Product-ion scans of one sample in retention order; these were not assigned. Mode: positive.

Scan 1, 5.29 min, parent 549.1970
|Peak m/z|rel_int|
|-----|-----|
|107.0490|25|
|167.0700|100|
|191.0690|32|
|195.0611|27|
|249.0900|31|
|279.1034|24|
|288.0731|30|
|305.0764|31|
|337.1049|61|
|417.1622|24|

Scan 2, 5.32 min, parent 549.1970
|Peak m/z|rel_int|
|-----|-----|
|109.1011|57|
|131.0821|55|
|133.0606|51|
|147.0486|56|
|153.0535|100|
|167.0681|64|
|173.0935|49|
|179.0690|53|
|262.1404|48|
|266.0897|49|

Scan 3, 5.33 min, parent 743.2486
|Peak m/z|rel_int|
|-----|-----|
|103.0575|12|
|133.0606|100|
|147.0403|16|
|147.1158|28|
|160.0955|13|
|177.0532|14|
|197.1283|13|
|309.1659|21|
|476.1505|19|
|516.1389|14|

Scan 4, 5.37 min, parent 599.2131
|Peak m/z|rel_int|
|-----|-----|
|119.0495|24|
|120.0519|18|
|147.0427|100|
|148.0466|26|
|175.0388|73|
|176.0424|32|
|189.0533|45|
|190.0572|16|
|193.0498|16|
|207.0646|22|

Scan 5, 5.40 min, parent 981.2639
|Peak m/z|rel_int|
|-----|-----|
|137.0563|8|
|303.0475|43|
|305.0769|20|
|325.1101|9|
|333.0692|8|
|337.1069|100|
|355.1151|22|
|401.1416|7|
|451.1334|8|
|902.7588|13|

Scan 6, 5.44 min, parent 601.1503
|Peak m/z|rel_int|
|-----|-----|
|111.0816|27|
|112.0770|33|
|169.0355|32|
|227.1032|38|
|229.1214|41|
|315.1215|37|
|347.0947|100|
|411.1182|25|
|583.3117|32|
|601.1473|78|

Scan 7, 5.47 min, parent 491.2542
|Peak m/z|rel_int|
|-----|-----|
|101.0583|42|
|119.0839|74|
|123.0782|41|
|134.0674|28|
|147.0782|31|
|149.0594|31|
|153.0904|32|
|351.1743|28|
|473.2505|27|
|491.2581|100|

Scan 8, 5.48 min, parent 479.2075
|Peak m/z|rel_int|
|-----|-----|
|130.9964|64|
|136.0604|67|
|144.0911|100|
|147.0445|49|
|147.0781|95|
|149.0594|47|
|151.0753|74|
|185.0956|72|
|227.1189|48|
|461.2465|51|

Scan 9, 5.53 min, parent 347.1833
|Peak m/z|rel_int|
|-----|-----|
|109.0652|100|
|121.0616|36|
|123.0438|67|
|127.0366|78|
|129.0712|30|
|135.0797|57|
|157.1001|33|
|182.1068|30|
|217.0832|43|
|245.0920|36|

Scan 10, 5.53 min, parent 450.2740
|Peak m/z|rel_int|
|-----|-----|
|107.0848|7|
|109.0634|9|
|119.0485|49|
|119.0839|6|
|120.0411|6|
|147.0424|100|
|172.1194|9|
|175.0382|37|
|182.1350|6|
|405.2514|27|

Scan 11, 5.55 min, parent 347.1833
|Peak m/z|rel_int|
|-----|-----|
|105.0662|27|
|117.0668|24|
|119.0841|100|
|121.0639|34|
|149.0981|28|
|159.0785|35|
|269.1044|32|
|283.1035|42|
|288.0866|31|
|299.9732|29|

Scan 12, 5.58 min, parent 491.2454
|Peak m/z|rel_int|
|-----|-----|
|109.0636|100|
|130.0510|70|
|146.0822|63|
|191.1028|41|
|221.9388|61|
|264.0863|58|
|303.1181|54|
|326.0834|55|
|327.1705|65|
|473.2510|59|

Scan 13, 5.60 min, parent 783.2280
|Peak m/z|rel_int|
|-----|-----|
|115.0534|14|
|142.0909|20|
|147.0440|100|
|175.0379|29|
|189.0545|27|
|193.0481|15|
|193.0865|8|
|312.1524|8|
|526.3046|12|
|588.1561|10|

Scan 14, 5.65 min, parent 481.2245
|Peak m/z|rel_int|
|-----|-----|
|109.0650|79|
|111.0485|65|
|121.0635|78|
|133.1014|97|
|191.1073|100|
|215.1315|71|
|248.9828|89|
|252.0740|77|
|309.1659|98|
|445.2198|78|

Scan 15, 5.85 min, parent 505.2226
|Peak m/z|rel_int|
|-----|-----|
|101.0584|100|
|109.0632|70|
|111.0781|93|
|119.0839|69|
|137.0581|74|
|142.9610|76|
|159.1172|70|
|180.0746|78|
|281.1169|63|
|325.0138|68|

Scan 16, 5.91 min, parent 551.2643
|Peak m/z|rel_int|
|-----|-----|
|109.0645|86|
|133.0646|52|
|149.1312|76|
|165.0732|61|
|171.1230|69|
|194.0671|72|
|195.0810|59|
|207.0625|100|
|219.1049|53|
|533.2673|45|

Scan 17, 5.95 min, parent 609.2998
|Peak m/z|rel_int|
|-----|-----|
|109.0641|30|
|109.0982|16|
|159.0410|100|
|161.0593|18|
|175.0355|12|
|205.0462|41|
|311.0837|14|
|397.1236|40|
|412.1473|56|
|565.2926|13|

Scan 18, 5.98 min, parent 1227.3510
|Peak m/z|rel_int|
|-----|-----|
|145.0997|5|
|169.1210|7|
|219.0236|14|
|272.1472|6|
|407.0768|4|
|425.0829|16|
|455.0791|5|
|595.1726|5|
|633.1555|100|
|1072.4465|4|

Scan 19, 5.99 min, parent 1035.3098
|Peak m/z|rel_int|
|-----|-----|
|197.1283|7|
|203.0519|100|
|207.0655|9|
|282.9923|10|
|409.1021|14|
|433.1572|9|
|573.2855|21|
|617.1796|32|
|693.2238|8|
|784.3188|13|

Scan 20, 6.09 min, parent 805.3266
|Peak m/z|rel_int|
|-----|-----|
|140.1064|33|
|178.0569|40|
|192.0645|43|
|206.1222|35|
|207.0606|54|
|230.1096|32|
|242.1183|100|
|530.1343|33|
|565.3009|40|
|625.2599|45|

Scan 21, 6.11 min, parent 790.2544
|Peak m/z|rel_int|
|-----|-----|
|147.0422|8|
|173.0231|10|
|189.0510|7|
|191.0328|100|
|209.0447|7|
|223.0580|17|
|369.0926|9|
|387.1058|23|
|504.2208|6|
|653.7612|6|

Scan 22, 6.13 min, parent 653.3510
|Peak m/z|rel_int|
|-----|-----|
|121.0618|38|
|126.0905|80|
|153.0368|34|
|154.0855|42|
|225.0500|13|
|299.0918|14|
|313.1544|18|
|328.1466|22|
|489.4210|20|
|500.2732|100|

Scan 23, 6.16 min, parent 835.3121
|Peak m/z|rel_int|
|-----|-----|
|128.0794|26|
|137.0581|23|
|147.0739|32|
|175.0354|60|
|297.1645|31|
|303.0463|31|
|439.1433|28|
|455.1663|34|
|638.2264|22|
|835.3077|100|

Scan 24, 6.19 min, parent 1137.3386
|Peak m/z|rel_int|
|-----|-----|
|200.1052|11|
|203.0518|100|
|229.0457|10|
|235.0993|4|
|365.0980|9|
|367.0490|9|
|409.1098|52|
|580.1598|6|
|751.2150|27|
|975.4424|5|

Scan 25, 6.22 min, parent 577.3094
|Peak m/z|rel_int|
|-----|-----|
|105.1080|64|
|106.0747|70|
|133.0647|100|
|147.0418|68|
|151.1130|53|
|167.0681|62|
|179.1056|93|
|309.0885|84|
|315.1518|82|
|559.3015|53|

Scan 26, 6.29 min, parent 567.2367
|Peak m/z|rel_int|
|-----|-----|
|109.0289|48|
|125.0975|26|
|131.0468|100|
|147.1157|29|
|167.0681|45|
|191.0697|62|
|195.0901|30|
|255.1725|30|
|283.1492|27|
|311.2056|26|

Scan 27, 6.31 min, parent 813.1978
|Peak m/z|rel_int|
|-----|-----|
|186.1120|39|
|188.1638|27|
|189.0534|100|
|217.0687|24|
|263.0312|22|
|325.1539|22|
|443.0917|81|
|455.0704|37|
|519.1414|21|
|687.0847|21|

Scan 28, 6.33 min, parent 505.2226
|Peak m/z|rel_int|
|-----|-----|
|107.0848|65|
|109.0650|60|
|120.0433|100|
|133.0945|66|
|137.0945|63|
|150.0586|65|
|162.0568|90|
|163.0377|69|
|171.1176|51|
|214.1439|53|

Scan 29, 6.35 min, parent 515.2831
|Peak m/z|rel_int|
|-----|-----|
|107.0849|62|
|113.0582|59|
|124.0387|99|
|131.0835|100|
|135.0813|57|
|167.1038|56|
|183.1114|60|
|215.1425|61|
|383.2190|54|
|431.2025|57|

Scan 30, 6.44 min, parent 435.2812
|Peak m/z|rel_int|
|-----|-----|
|105.0692|16|
|106.0286|18|
|107.0848|9|
|109.0648|7|
|111.0807|11|
|119.0843|8|
|123.0553|100|
|131.0839|8|
|145.0974|6|
|335.1832|7|

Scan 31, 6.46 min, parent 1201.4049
|Peak m/z|rel_int|
|-----|-----|
|203.0509|100|
|207.0700|5|
|229.0458|16|
|261.0318|5|
|301.0347|7|
|409.1099|22|
|419.1411|8|
|587.1738|18|
|637.2257|42|
|737.2097|5|

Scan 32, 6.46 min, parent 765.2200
|Peak m/z|rel_int|
|-----|-----|
|143.0191|18|
|161.0550|19|
|189.0538|50|
|257.0271|47|
|261.0590|100|
|265.1104|25|
|333.0561|16|
|349.1989|16|
|359.0610|15|
|573.1282|15|

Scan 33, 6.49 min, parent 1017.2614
|Peak m/z|rel_int|
|-----|-----|
|143.0691|23|
|207.0644|21|
|392.1565|26|
|392.2113|12|
|623.2834|11|
|633.1389|100|
|811.2095|12|
|839.1992|56|
|973.2731|9|
|1017.2529|39|

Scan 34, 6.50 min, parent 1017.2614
|Peak m/z|rel_int|
|-----|-----|
|127.0756|16|
|215.1775|17|
|219.0270|37|
|363.2047|16|
|385.1977|13|
|439.1140|17|
|633.1381|100|
|650.1855|13|
|839.1913|47|
|1017.2578|69|

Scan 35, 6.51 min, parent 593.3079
|Peak m/z|rel_int|
|-----|-----|
|109.0253|59|
|133.1009|68|
|167.0717|100|
|188.1119|66|
|207.0650|57|
|209.1194|62|
|425.9276|73|
|515.2148|77|
|549.3380|88|
|575.3120|63|

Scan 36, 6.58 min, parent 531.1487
|Peak m/z|rel_int|
|-----|-----|
|122.0601|69|
|123.0781|46|
|124.0521|100|
|145.0975|33|
|147.0454|31|
|169.0988|43|
|175.0390|34|
|219.0268|39|
|341.1362|42|
|363.2310|32|

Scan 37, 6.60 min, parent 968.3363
|Peak m/z|rel_int|
|-----|-----|
|109.0253|6|
|123.0435|14|
|135.1142|7|
|147.0443|46|
|175.0400|26|
|189.0547|36|
|193.0481|12|
|203.0505|9|
|207.0649|100|
|225.0759|53|

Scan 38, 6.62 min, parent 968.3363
|Peak m/z|rel_int|
|-----|-----|
|105.0687|31|
|147.0443|36|
|161.0593|46|
|175.0361|63|
|189.0548|99|
|191.0697|17|
|207.0661|100|
|223.0939|27|
|225.0756|74|
|303.0448|25|

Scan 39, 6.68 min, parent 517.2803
|Peak m/z|rel_int|
|-----|-----|
|101.0582|39|
|107.0835|42|
|119.0846|73|
|172.1196|38|
|189.0889|80|
|210.0807|39|
|288.0773|40|
|431.2419|38|
|499.2593|45|
|517.2779|100|

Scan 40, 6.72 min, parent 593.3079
|Peak m/z|rel_int|
|-----|-----|
|105.0307|67|
|123.0781|72|
|127.0368|49|
|135.0781|50|
|163.0750|54|
|278.9201|48|
|323.1254|57|
|333.2012|66|
|493.1063|46|
|575.3156|100|

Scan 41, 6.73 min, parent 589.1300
|Peak m/z|rel_int|
|-----|-----|
|111.0801|66|
|115.0401|43|
|127.0749|81|
|153.0898|71|
|179.0842|94|
|179.1045|48|
|213.0880|100|
|227.1083|61|
|363.1946|56|
|545.2693|48|

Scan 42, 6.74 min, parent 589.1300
|Peak m/z|rel_int|
|-----|-----|
|117.0254|67|
|121.0994|64|
|159.0823|64|
|214.1051|89|
|265.1042|73|
|267.1740|88|
|321.1581|85|
|323.0883|87|
|381.1442|100|
|553.2760|93|

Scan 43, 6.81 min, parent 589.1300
|Peak m/z|rel_int|
|-----|-----|
|122.1029|60|
|129.0555|73|
|133.1005|63|
|147.0787|62|
|171.1140|100|
|217.0475|66|
|277.1549|91|
|393.1843|57|
|407.1976|74|
|433.2558|57|

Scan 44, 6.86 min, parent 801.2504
|Peak m/z|rel_int|
|-----|-----|
|117.0673|11|
|119.0499|20|
|123.0436|14|
|147.0435|100|
|175.0362|27|
|179.0692|17|
|189.0542|28|
|193.0516|12|
|289.0199|16|
|427.1273|10|

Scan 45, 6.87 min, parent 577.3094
|Peak m/z|rel_int|
|-----|-----|
|113.0947|54|
|131.0504|56|
|137.0582|100|
|144.0799|62|
|159.0786|87|
|173.0959|62|
|231.0335|82|
|253.1028|72|
|385.2656|54|
|435.2382|58|

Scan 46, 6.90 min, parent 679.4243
|Peak m/z|rel_int|
|-----|-----|
|107.0860|18|
|109.0976|13|
|159.0784|17|
|195.0853|37|
|207.1212|19|
|221.1010|25|
|235.1173|49|
|315.1786|86|
|333.1891|80|
|351.2017|100|

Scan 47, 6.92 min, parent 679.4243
|Peak m/z|rel_int|
|-----|-----|
|137.0574|17|
|165.0901|17|
|191.1076|15|
|195.0857|28|
|213.0975|21|
|235.1189|78|
|263.1100|15|
|315.1781|100|
|333.1894|74|
|351.2014|87|

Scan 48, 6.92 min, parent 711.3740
|Peak m/z|rel_int|
|-----|-----|
|201.0550|16|
|219.0641|22|
|225.0189|17|
|227.0356|30|
|263.9740|16|
|267.0666|100|
|279.0631|16|
|315.1579|16|
|365.1375|55|
|711.3816|44|

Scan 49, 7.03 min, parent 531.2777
|Peak m/z|rel_int|
|-----|-----|
|107.0468|72|
|112.8929|73|
|119.0840|100|
|149.0933|90|
|152.1106|60|
|155.0865|71|
|190.0910|62|
|209.1159|98|
|212.0798|96|
|315.1821|68|

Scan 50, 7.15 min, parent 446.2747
|Peak m/z|rel_int|
|-----|-----|
|101.0583|15|
|105.0695|14|
|107.0848|12|
|119.0498|10|
|122.0950|8|
|136.0614|100|
|137.0581|9|
|151.0701|11|
|161.1298|7|
|211.1451|7|

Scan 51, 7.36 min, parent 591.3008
|Peak m/z|rel_int|
|-----|-----|
|101.0420|47|
|110.0361|55|
|122.0600|32|
|170.1119|31|
|175.0388|35|
|203.1389|36|
|251.0926|36|
|398.0916|35|
|573.3352|29|
|591.3048|100|

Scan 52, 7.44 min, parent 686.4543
|Peak m/z|rel_int|
|-----|-----|
|107.0848|49|
|109.0651|100|
|120.0791|71|
|129.1025|87|
|143.1069|64|
|224.1744|61|
|237.1629|52|
|261.0780|50|
|298.2113|54|
|307.2050|51|

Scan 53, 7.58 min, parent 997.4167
|Peak m/z|rel_int|
|-----|-----|
|123.0397|7|
|197.0191|8|
|201.0512|27|
|215.1328|7|
|229.0460|18|
|247.0558|49|
|425.1211|53|
|595.2879|100|
|621.0593|5|
|631.3716|8|

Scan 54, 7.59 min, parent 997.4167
|Peak m/z|rel_int|
|-----|-----|
|144.1084|9|
|167.1038|13|
|201.0506|49|
|247.0563|68|
|254.1620|10|
|369.2007|9|
|377.1322|10|
|425.1174|76|
|595.2846|100|
|779.4467|10|

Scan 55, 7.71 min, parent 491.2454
|Peak m/z|rel_int|
|-----|-----|
|119.0839|89|
|121.0995|86|
|125.0577|100|
|125.0954|82|
|133.1007|83|
|151.0710|74|
|159.1169|79|
|225.1279|78|
|351.1958|79|
|491.2505|92|

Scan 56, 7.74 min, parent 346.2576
|Peak m/z|rel_int|
|-----|-----|
|107.0839|60|
|109.1003|44|
|110.1037|37|
|117.0703|40|
|119.0839|54|
|121.0994|32|
|122.1035|36|
|123.0789|100|
|131.0879|48|
|136.0819|57|

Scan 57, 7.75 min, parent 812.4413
|Peak m/z|rel_int|
|-----|-----|
|125.0961|55|
|149.1312|71|
|189.0539|77|
|191.0932|48|
|193.1215|100|
|205.1950|77|
|275.2011|49|
|315.2269|64|
|369.1660|48|
|419.2755|52|

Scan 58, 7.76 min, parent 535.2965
|Peak m/z|rel_int|
|-----|-----|
|107.0850|63|
|109.0649|70|
|113.0959|65|
|133.0646|100|
|133.0985|54|
|135.1187|68|
|147.1131|57|
|151.0761|66|
|161.0947|60|
|165.0855|56|

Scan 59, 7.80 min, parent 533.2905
|Peak m/z|rel_int|
|-----|-----|
|107.0490|95|
|133.0289|100|
|143.0190|74|
|151.0373|92|
|195.0949|88|
|201.0900|76|
|235.0755|83|
|242.1619|67|
|255.0686|92|
|281.1284|62|

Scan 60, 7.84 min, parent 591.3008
|Peak m/z|rel_int|
|-----|-----|
|111.0817|26|
|122.0335|41|
|125.0576|23|
|125.0960|26|
|133.0974|23|
|168.0756|33|
|171.0670|24|
|216.1012|24|
|245.1515|23|
|591.2936|100|

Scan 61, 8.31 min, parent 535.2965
|Peak m/z|rel_int|
|-----|-----|
|119.0839|26|
|120.0532|28|
|123.0435|34|
|133.1004|100|
|149.0474|34|
|161.0953|52|
|202.1352|28|
|231.1381|30|
|233.1512|32|
|489.2819|50|

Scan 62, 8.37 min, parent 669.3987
|Peak m/z|rel_int|
|-----|-----|
|107.0490|24|
|121.0647|22|
|123.0782|31|
|136.0603|37|
|144.1379|22|
|167.1172|29|
|185.1656|23|
|195.1117|100|
|294.1823|55|
|651.2797|21|

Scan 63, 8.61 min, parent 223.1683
|Peak m/z|rel_int|
|-----|-----|
|107.0503|13|
|108.0601|14|
|111.0418|18|
|121.0275|100|
|124.0989|11|
|149.0254|41|
|152.0587|36|
|165.0674|19|
|167.0860|13|
|207.0302|27|

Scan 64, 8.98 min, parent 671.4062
|Peak m/z|rel_int|
|-----|-----|
|121.0994|13|
|133.0977|17|
|137.0581|13|
|163.1105|23|
|181.1330|35|
|209.1290|100|
|225.1976|16|
|249.1463|13|
|322.2101|29|
|671.4119|27|

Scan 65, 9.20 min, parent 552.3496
|Peak m/z|rel_int|
|-----|-----|
|107.0859|43|
|109.0620|100|
|125.0944|44|
|135.1183|39|
|159.1135|40|
|166.0954|50|
|184.0679|48|
|239.1056|41|
|281.1465|42|
|463.2784|38|

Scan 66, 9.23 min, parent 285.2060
|Peak m/z|rel_int|
|-----|-----|
|105.0695|66|
|111.0818|67|
|128.0598|44|
|143.0477|32|
|145.0994|100|
|169.0625|56|
|171.1143|37|
|193.0625|38|
|196.0480|60|
|212.1143|56|

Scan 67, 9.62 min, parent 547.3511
|Peak m/z|rel_int|
|-----|-----|
|111.0426|35|
|119.0466|99|
|133.0646|26|
|137.0977|40|
|161.0594|80|
|189.0580|29|
|189.1628|53|
|211.1444|33|
|441.1002|36|
|547.3580|100|

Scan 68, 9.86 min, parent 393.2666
|Peak m/z|rel_int|
|-----|-----|
|119.0842|100|
|124.9545|38|
|125.0960|31|
|147.1157|34|
|157.1008|45|
|165.0900|47|
|190.1100|37|
|209.1257|42|
|292.2024|29|
|347.1260|32|

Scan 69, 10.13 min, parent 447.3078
|Peak m/z|rel_int|
|-----|-----|
|119.0876|55|
|123.1137|69|
|127.0721|41|
|133.1005|79|
|136.0616|82|
|144.9599|52|
|147.0403|40|
|147.0783|100|
|156.9919|44|
|195.1046|65|

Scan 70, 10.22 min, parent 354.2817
|Peak m/z|rel_int|
|-----|-----|
|103.0753|100|
|107.0848|26|
|111.0817|32|
|143.0806|27|
|145.0984|28|
|147.1152|30|
|150.1291|34|
|176.1476|16|
|204.0572|19|
|223.0216|16|

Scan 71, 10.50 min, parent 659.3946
|Peak m/z|rel_int|
|-----|-----|
|107.0848|74|
|143.0824|100|
|146.0529|39|
|164.1142|37|
|269.1560|43|
|305.1312|57|
|329.1721|47|
|381.1239|47|
|641.4357|41|
|659.3925|53|

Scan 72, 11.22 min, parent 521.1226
|Peak m/z|rel_int|
|-----|-----|
|104.1066|78|
|105.1098|10|
|124.9996|19|
|166.0619|4|
|184.0728|100|
|185.0760|11|
|253.0847|3|
|267.0652|3|
|474.0726|18|
|489.0944|6|

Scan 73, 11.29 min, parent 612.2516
|Peak m/z|rel_int|
|-----|-----|
|107.0491|15|
|147.0445|10|
|178.1307|11|
|325.1601|9|
|524.1974|21|
|550.9045|49|
|551.2302|15|
|552.2278|100|
|594.2336|13|
|612.2509|79|

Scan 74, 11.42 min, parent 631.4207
|Peak m/z|rel_int|
|-----|-----|
|117.0675|7|
|119.0843|11|
|125.0956|9|
|133.0977|9|
|165.0915|9|
|190.1099|12|
|231.0801|7|
|293.1581|7|
|317.1791|100|
|631.4135|15|

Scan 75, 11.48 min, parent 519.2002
|Peak m/z|rel_int|
|-----|-----|
|109.0272|35|
|123.0782|76|
|125.0964|82|
|133.1004|100|
|137.0945|42|
|173.0958|34|
|180.0936|38|
|245.1136|41|
|259.0978|48|
|379.0805|89|

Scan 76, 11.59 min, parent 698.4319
|Peak m/z|rel_int|
|-----|-----|
|104.1066|100|
|113.0580|100|
|123.0779|66|
|123.1165|89|
|145.0514|62|
|177.0897|67|
|216.1472|69|
|247.2408|75|
|265.2506|72|
|373.2688|77|

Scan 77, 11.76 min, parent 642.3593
|Peak m/z|rel_int|
|-----|-----|
|106.0641|10|
|109.0634|13|
|122.0587|19|
|140.0695|15|
|152.0711|13|
|166.0865|10|
|188.0901|40|
|247.2413|10|
|294.0719|15|
|339.2880|100|

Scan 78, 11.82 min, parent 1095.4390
|Peak m/z|rel_int|
|-----|-----|
|103.0558|5|
|104.0246|5|
|147.0461|3|
|161.0987|4|
|207.0650|100|
|295.1825|4|
|303.0513|30|
|331.1737|3|
|351.1077|10|
|369.1183|6|

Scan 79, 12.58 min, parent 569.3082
|Peak m/z|rel_int|
|-----|-----|
|109.0272|14|
|109.1005|25|
|131.0831|40|
|155.0105|100|
|157.1002|14|
|183.1020|20|
|195.1187|21|
|203.1044|14|
|327.2869|20|
|429.1658|18|

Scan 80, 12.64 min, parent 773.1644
|Peak m/z|rel_int|
|-----|-----|
|128.0794|13|
|251.0707|17|
|269.0787|18|
|279.2012|12|
|489.0952|21|
|491.0796|44|
|505.0887|100|
|519.1021|18|
|741.1375|27|
|773.1657|35|

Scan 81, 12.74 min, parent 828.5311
|Peak m/z|rel_int|
|-----|-----|
|100.1116|12|
|123.0782|10|
|125.0960|7|
|151.1084|11|
|172.1323|13|
|182.1170|100|
|196.1338|32|
|200.1273|47|
|214.1441|18|
|558.3672|6|

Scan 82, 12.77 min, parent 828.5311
|Peak m/z|rel_int|
|-----|-----|
|100.1115|92|
|140.1023|44|
|147.1199|37|
|182.1182|100|
|184.0726|75|
|200.1278|35|
|214.1444|44|
|272.1488|59|
|360.2022|59|
|366.2527|39|

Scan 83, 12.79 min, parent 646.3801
|Peak m/z|rel_int|
|-----|-----|
|105.0695|10|
|107.0848|9|
|119.0491|12|
|121.0650|12|
|121.1026|6|
|135.0781|6|
|147.0436|100|
|149.1311|9|
|175.0385|41|
|193.0480|8|

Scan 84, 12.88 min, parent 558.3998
|Peak m/z|rel_int|
|-----|-----|
|107.0848|44|
|109.1023|45|
|125.0469|100|
|134.0923|29|
|194.1160|44|
|212.1279|31|
|227.1406|27|
|230.1404|42|
|240.1219|30|
|258.1316|35|

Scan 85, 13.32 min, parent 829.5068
|Peak m/z|rel_int|
|-----|-----|
|109.0984|8|
|127.0741|7|
|137.0946|5|
|177.1302|8|
|189.1673|4|
|193.1205|13|
|310.1874|10|
|320.2920|12|
|535.2861|20|
|829.5024|100|

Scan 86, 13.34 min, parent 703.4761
|Peak m/z|rel_int|
|-----|-----|
|115.0563|14|
|119.0874|10|
|139.0708|14|
|145.0996|11|
|147.0783|11|
|184.0717|12|
|187.1094|14|
|317.2079|13|
|409.2489|10|
|703.4737|100|

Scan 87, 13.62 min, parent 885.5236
|Peak m/z|rel_int|
|-----|-----|
|111.0426|23|
|113.0612|9|
|118.0863|9|
|173.1520|100|
|174.1544|16|
|229.1436|37|
|262.1399|9|
|343.2083|10|
|375.2001|16|
|393.2069|9|

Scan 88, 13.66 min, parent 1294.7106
|Peak m/z|rel_int|
|-----|-----|
|115.0386|11|
|122.1020|11|
|145.0495|27|
|163.0579|100|
|335.2556|17|
|381.3129|11|
|511.3746|12|
|519.4197|16|
|611.4652|100|
|654.8498|12|

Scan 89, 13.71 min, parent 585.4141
|Peak m/z|rel_int|
|-----|-----|
|105.0693|55|
|109.1010|100|
|110.1037|70|
|119.0839|66|
|133.0990|84|
|143.0847|73|
|149.0973|78|
|159.1172|76|
|211.1479|60|
|291.1556|60|

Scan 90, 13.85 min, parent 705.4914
|Peak m/z|rel_int|
|-----|-----|
|119.0876|8|
|121.0994|10|
|159.1176|13|
|163.1142|10|
|163.1500|10|
|188.1133|9|
|202.1644|10|
|297.2191|13|
|409.2526|12|
|705.4859|100|

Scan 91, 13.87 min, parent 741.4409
|Peak m/z|rel_int|
|-----|-----|
|121.0994|17|
|123.1165|11|
|131.0820|11|
|135.0821|18|
|143.0829|12|
|175.0731|10|
|183.1160|10|
|267.1197|11|
|485.1931|15|
|741.4349|100|

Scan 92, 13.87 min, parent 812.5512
|Peak m/z|rel_int|
|-----|-----|
|123.1156|21|
|125.1343|17|
|155.1046|13|
|184.0721|100|
|207.0651|18|
|212.0404|15|
|227.1304|13|
|264.1425|9|
|313.2715|43|
|551.5114|10|

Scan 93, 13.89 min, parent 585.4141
|Peak m/z|rel_int|
|-----|-----|
|121.0996|100|
|131.0827|91|
|133.1005|90|
|143.0847|48|
|145.1020|63|
|150.0997|45|
|179.1104|57|
|186.0648|68|
|186.1329|57|
|447.2660|67|

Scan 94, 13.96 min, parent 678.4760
|Peak m/z|rel_int|
|-----|-----|
|113.0581|8|
|123.0819|11|
|125.0010|13|
|147.1157|8|
|151.0711|24|
|161.0860|8|
|184.0722|100|
|189.1251|13|
|269.1728|8|
|275.2050|8|

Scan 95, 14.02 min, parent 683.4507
|Peak m/z|rel_int|
|-----|-----|
|119.0845|33|
|149.1311|33|
|156.1440|33|
|167.1083|29|
|263.0869|26|
|315.2746|40|
|563.3806|32|
|605.2737|28|
|665.2941|25|
|683.4470|100|

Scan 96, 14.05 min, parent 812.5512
|Peak m/z|rel_int|
|-----|-----|
|115.0370|8|
|122.0823|7|
|127.0387|11|
|131.0467|6|
|139.1101|8|
|167.1040|11|
|184.0732|100|
|194.0774|8|
|313.2713|77|
|551.4958|9|

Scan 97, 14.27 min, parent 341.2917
|Peak m/z|rel_int|
|-----|-----|
|107.0479|34|
|109.1002|74|
|115.0521|46|
|128.1046|30|
|144.0913|32|
|149.1241|49|
|152.0584|33|
|159.1156|34|
|185.1332|100|
|237.0887|46|

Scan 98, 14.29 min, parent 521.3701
|Peak m/z|rel_int|
|-----|-----|
|107.0848|60|
|109.0983|78|
|121.1005|73|
|123.1196|42|
|129.0328|45|
|145.0999|100|
|147.1157|46|
|159.1172|76|
|168.0929|48|
|184.0724|67|

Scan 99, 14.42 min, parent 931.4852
|Peak m/z|rel_int|
|-----|-----|
|125.0967|10|
|127.0756|7|
|157.0830|17|
|181.1206|7|
|233.1184|8|
|259.1444|11|
|529.2520|9|
|571.2702|59|
|637.1788|8|
|931.4844|100|

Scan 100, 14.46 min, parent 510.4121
|Peak m/z|rel_int|
|-----|-----|
|123.1200|44|
|125.0960|38|
|136.1210|35|
|155.9935|47|
|184.0703|96|
|206.1160|58|
|208.1312|100|
|235.0702|37|
|347.2357|40|
|429.3327|41|

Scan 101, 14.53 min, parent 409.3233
|Peak m/z|rel_int|
|-----|-----|
|105.0305|41|
|105.0692|59|
|107.0848|69|
|109.0280|61|
|121.0995|100|
|133.0636|55|
|147.0782|44|
|161.1335|50|
|171.1180|51|
|211.1450|42|

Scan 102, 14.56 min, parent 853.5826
|Peak m/z|rel_int|
|-----|-----|
|141.0163|18|
|145.1015|26|
|155.1052|25|
|184.0717|19|
|203.1044|15|
|247.1581|29|
|261.1508|20|
|348.1316|29|
|709.4407|15|
|853.5836|100|

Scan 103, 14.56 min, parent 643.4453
|Peak m/z|rel_int|
|-----|-----|
|109.0985|86|
|111.0799|100|
|124.0820|58|
|124.1197|48|
|193.1201|57|
|201.1041|50|
|227.1772|50|
|333.1097|77|
|365.1943|87|
|625.4080|68|

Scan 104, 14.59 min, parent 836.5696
|Peak m/z|rel_int|
|-----|-----|
|107.0849|41|
|147.1157|23|
|155.1067|32|
|175.1487|34|
|184.0717|21|
|199.0697|22|
|313.2741|100|
|467.3688|35|
|507.4032|35|
|607.4872|22|

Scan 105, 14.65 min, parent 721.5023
|Peak m/z|rel_int|
|-----|-----|
|107.0848|6|
|137.0941|11|
|149.1312|7|
|161.1295|6|
|256.0693|6|
|308.1273|6|
|369.3380|7|
|521.3356|9|
|685.4632|11|
|721.5027|100|

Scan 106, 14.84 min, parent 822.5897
|Peak m/z|rel_int|
|-----|-----|
|108.0527|13|
|161.1308|10|
|227.1773|11|
|229.1442|47|
|230.1526|10|
|269.1725|11|
|293.2079|11|
|313.2725|100|
|507.4004|22|
|589.4735|20|

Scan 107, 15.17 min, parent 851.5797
|Peak m/z|rel_int|
|-----|-----|
|146.1028|39|
|160.1334|34|
|183.1495|26|
|184.0719|52|
|185.0767|30|
|211.1426|100|
|215.1062|31|
|271.1636|32|
|296.1902|41|
|851.5748|42|

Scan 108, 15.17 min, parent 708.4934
|Peak m/z|rel_int|
|-----|-----|
|109.1002|16|
|123.0798|10|
|125.0960|12|
|159.1130|12|
|171.1017|47|
|227.1265|100|
|239.1805|17|
|245.1389|32|
|341.3034|42|
|511.3987|11|

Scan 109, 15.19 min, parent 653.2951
|Peak m/z|rel_int|
|-----|-----|
|109.1010|10|
|121.0994|12|
|134.1035|8|
|135.1154|10|
|171.1155|10|
|193.0783|7|
|213.1632|7|
|489.2218|7|
|565.2434|100|
|635.2953|7|

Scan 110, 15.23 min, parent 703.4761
|Peak m/z|rel_int|
|-----|-----|
|119.0842|25|
|125.0574|19|
|149.0595|14|
|151.1120|14|
|169.0984|15|
|184.0730|88|
|203.1394|16|
|211.1443|13|
|425.2016|16|
|703.4756|100|

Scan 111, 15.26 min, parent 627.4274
|Peak m/z|rel_int|
|-----|-----|
|107.0845|37|
|125.0952|24|
|133.1008|41|
|187.1467|24|
|275.1958|26|
|317.2053|33|
|331.1849|21|
|333.2036|38|
|349.1963|40|
|627.4183|100|

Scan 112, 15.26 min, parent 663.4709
|Peak m/z|rel_int|
|-----|-----|
|107.0846|28|
|121.0987|21|
|159.1169|22|
|161.0982|18|
|190.0958|21|
|333.2013|24|
|353.2268|25|
|495.2598|18|
|627.4211|25|
|663.4767|100|

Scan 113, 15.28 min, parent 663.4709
|Peak m/z|rel_int|
|-----|-----|
|110.0963|84|
|131.0824|78|
|175.1476|100|
|193.1215|80|
|242.1512|71|
|275.1954|81|
|299.1575|77|
|333.2050|73|
|419.3610|87|
|563.3047|90|

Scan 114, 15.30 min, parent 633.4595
|Peak m/z|rel_int|
|-----|-----|
|105.0697|89|
|111.0815|99|
|125.0963|87|
|134.0674|76|
|135.1138|100|
|177.1659|59|
|186.1320|67|
|197.1287|87|
|217.0984|61|
|261.0899|58|

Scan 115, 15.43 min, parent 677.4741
|Peak m/z|rel_int|
|-----|-----|
|121.0999|55|
|152.1053|62|
|173.0982|57|
|321.2424|55|
|365.1928|87|
|379.2484|66|
|381.2591|85|
|396.2405|47|
|419.3620|72|
|617.4725|100|

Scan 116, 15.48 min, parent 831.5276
|Peak m/z|rel_int|
|-----|-----|
|114.0971|12|
|115.0837|16|
|121.0614|10|
|184.0766|12|
|189.1246|14|
|194.1593|13|
|251.1767|8|
|521.3043|33|
|551.2805|15|
|831.5194|100|

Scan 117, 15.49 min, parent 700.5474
|Peak m/z|rel_int|
|-----|-----|
|101.0965|100|
|102.0895|53|
|105.0683|64|
|119.0843|53|
|123.0782|52|
|133.1021|60|
|201.1631|49|
|210.1468|86|
|211.1494|57|
|488.3514|40|

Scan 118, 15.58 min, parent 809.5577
|Peak m/z|rel_int|
|-----|-----|
|109.0274|31|
|133.1018|67|
|135.1182|41|
|147.1140|34|
|162.0612|39|
|239.1763|41|
|259.2064|69|
|335.2558|100|
|336.2576|79|
|337.2713|39|

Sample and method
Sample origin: Oldenlandia diffusa
MS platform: 6545 Q-TOF LC/MS
Preparation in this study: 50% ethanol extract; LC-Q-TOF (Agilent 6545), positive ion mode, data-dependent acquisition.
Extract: 50% ethanol
Material: herbal medicine (traditional Chinese medicine) extract
Dataset: TCM BHSSC 50% EtOH extract Positive ion data
